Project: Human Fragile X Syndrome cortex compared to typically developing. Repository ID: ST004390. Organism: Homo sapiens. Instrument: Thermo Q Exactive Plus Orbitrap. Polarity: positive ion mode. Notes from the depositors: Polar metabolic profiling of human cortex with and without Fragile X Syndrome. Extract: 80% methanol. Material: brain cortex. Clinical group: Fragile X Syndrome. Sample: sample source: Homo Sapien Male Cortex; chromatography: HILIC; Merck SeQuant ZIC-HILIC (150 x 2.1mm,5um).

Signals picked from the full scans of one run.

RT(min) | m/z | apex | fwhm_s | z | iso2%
2.06 | 399.260 | 1.2e5 | 6 | - | -
2.06 | 330.137 | 1.1e5 | 10 | - | -
2.06 | 133.086 | 1.1e5 | 39 | - | -
2.06 | 172.133 | 1.1e5 | 28 | - | -
2.06 | 168.066 | 9.3e4 | 6 | - | -
2.06 | 276.126 | 9.2e4 | 13 | - | -
2.06 | 148.043 | 8.3e4 | 12 | - | -
2.06 | 201.123 | 8.2e4 | 22 | - | -
2.09 | 186.112 | 4.5e5 | 28 | 1 | -
2.09 | 486.292 | 3.3e5 | 9 | 1 | -
2.09 | 249.127 | 3.0e5 | 22 | - | -
2.09 | 645.357 | 1.6e5 | 6 | - | -
2.09 | 462.190 | 1.3e5 | 6 | - | -
2.09 | 368.229 | 1.3e5 | 10 | - | -
2.09 | 228.123 | 1.3e5 | 17 | - | -
2.09 | 318.202 | 1.1e5 | 12 | - | -
2.09 | 557.329 | 9.9e4 | 7 | - | -
2.09 | 361.125 | 8.7e4 | 7 | - | -
2.09 | 414.332 | 8.6e4 | 10 | - | -
2.11 | 185.128 | 3.1e5 | 19 | - | -
2.11 | 415.255 | 9.0e4 | 10 | - | -
2.11 | 212.082 | 8.6e4 | 35 | - | -
2.11 | 243.134 | 6.8e4 | 19 | - | -
2.13 | 295.165 | 2.9e5 | 31 | 1 | -
2.13 | 126.091 | 1.4e5 | 29 | - | -
2.13 | 161.060 | 7.4e4 | 16 | - | -
2.13 | 177.112 | 7.2e4 | 22 | - | -
2.13 | 235.111 | 7.2e4 | 16 | - | -
2.13 | 140.107 | 5.8e4 | 28 | - | -
2.13 | 111.117 | 5.6e4 | 12 | - | -
2.13 | 165.112 | 5.4e4 | 22 | - | -
2.16 | 103.956 | 2.5e5 | 7 | - | -
2.16 | 74.072 | 2.4e5 | 4 | - | -
2.16 | 260.186 | 1.6e5 | 20 | - | -
2.16 | 156.042 | 1.4e5 | 19 | - | -
2.16 | 561.802 | 1.2e5 | 17 | 2 | -
2.16 | 158.082 | 1.1e5 | 7 | - | -
2.16 | 187.144 | 9.5e4 | 23 | - | -
2.16 | 546.332 | 8.7e4 | 10 | - | -
2.16 | 756.447 | 7.5e4 | 6 | - | -
